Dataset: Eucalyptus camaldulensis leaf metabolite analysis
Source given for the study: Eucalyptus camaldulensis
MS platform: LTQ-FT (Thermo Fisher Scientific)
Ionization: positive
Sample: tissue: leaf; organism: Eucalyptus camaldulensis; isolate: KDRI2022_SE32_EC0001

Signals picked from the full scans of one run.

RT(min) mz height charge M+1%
33.04 249.206 1.2e4 - -
33.07 361.128 1.4e4 - -
33.09 507.241 1.8e4 - -
33.09 560.270 1.2e4 - -
33.11 486.205 5.3e4 1 25
33.11 548.250 3.5e4 - -
33.11 1067.360 3.0e4 - -
33.11 903.327 2.6e4 - -
33.11 570.231 1.6e4 - -
33.11 379.100 1.5e4 - -
33.11 491.336 1.3e4 - -
33.11 549.195 1.3e4 - -
33.13 309.998 3.2e4 - -
33.13 359.746 1.7e4 - -
33.13 480.662 1.6e4 - -
33.16 702.247 2.7e4 2 58
33.16 333.082 2.1e4 - -
33.16 242.601 2.0e4 - -
33.16 242.597 1.9e4 - -
33.16 627.228 1.6e4 - -
33.16 1045.377 1.5e4 - -
33.16 1054.448 1.4e4 - -
33.16 1062.405 1.3e4 - -
33.19 969.399 5.5e4 1 50
33.19 563.234 5.0e4 - -
33.19 502.212 4.7e4 1 26
33.19 580.261 2.5e4 - -
33.19 991.314 2.4e4 1 45
33.19 746.776 2.0e4 - -
33.19 991.355 1.7e4 1 59
33.19 524.689 1.6e4 - -
33.19 242.603 1.4e4 - -
33.19 986.362 1.4e4 - -
33.19 323.617 1.4e4 - -
33.19 251.115 1.3e4 - -
33.19 986.399 1.3e4 - -
33.23 585.216 6.7e4 1 22
33.23 504.176 4.1e4 - -
33.23 1053.349 1.9e4 - -
33.23 242.599 1.8e4 - -
33.23 502.237 1.3e4 - -
33.23 1052.514 1.3e4 1 47
33.26 449.237 2.8e4 - -
33.26 569.155 1.9e4 - -
33.26 323.618 1.8e4 - -
33.26 303.105 1.1e4 - -
33.29 377.042 3.6e4 - -
33.29 471.215 2.9e4 - -
33.29 505.192 2.1e4 - -
33.29 575.172 1.6e4 - -
33.29 315.071 1.4e4 - -
33.29 271.188 1.3e4 - -
33.29 486.194 1.3e4 1 52
33.32 466.250 2.7e4 - -
33.32 235.611 2.4e4 - -
33.32 466.260 2.4e4 - -
33.32 235.609 1.9e4 - -
33.32 449.224 1.2e4 - -
33.36 380.032 5.2e4 - -
33.36 516.244 1.4e4 - -
33.38 471.228 4.7e4 - -
33.38 516.208 3.4e4 - -
33.38 521.200 2.0e4 - -
33.38 524.213 1.8e4 - -
33.38 235.611 1.6e4 - -
33.38 236.184 1.3e4 - -
33.40 601.119 5.2e4 1 30
33.40 329.159 2.8e4 - -
33.40 311.995 1.5e4 - -
33.45 385.186 5.8e4 1 14
33.45 471.090 2.6e4 - -
33.45 440.249 1.7e4 - -
33.45 553.262 1.6e4 - -
33.45 535.145 1.5e4 - -
33.45 900.387 1.5e4 - -
33.45 235.183 1.3e4 - -
33.48 518.155 5.3e4 - -
33.48 998.360 4.3e4 - -
33.48 449.108 4.0e4 - -
33.48 377.042 3.9e4 - -
33.48 521.145 3.8e4 - -
33.48 516.190 3.4e4 1 19
33.48 481.155 3.2e4 - -
33.48 583.134 3.2e4 - -
33.48 531.280 2.9e4 - -
33.48 1107.457 2.4e4 1 74
33.48 379.039 2.4e4 - -
33.48 623.102 2.0e4 - -
33.48 371.207 1.8e4 - -
33.48 311.995 1.6e4 - -
33.48 997.292 1.4e4 - -
33.48 311.142 1.3e4 - -
33.48 393.189 1.3e4 - -
33.51 521.156 1.9e4 1 32
33.51 1014.315 1.2e4 - -
33.54 355.173 2.7e4 - -
33.54 1019.311 1.5e4 1 65
33.54 436.254 1.4e4 - -
33.54 1019.270 1.4e4 - -
33.54 518.657 1.4e4 - -
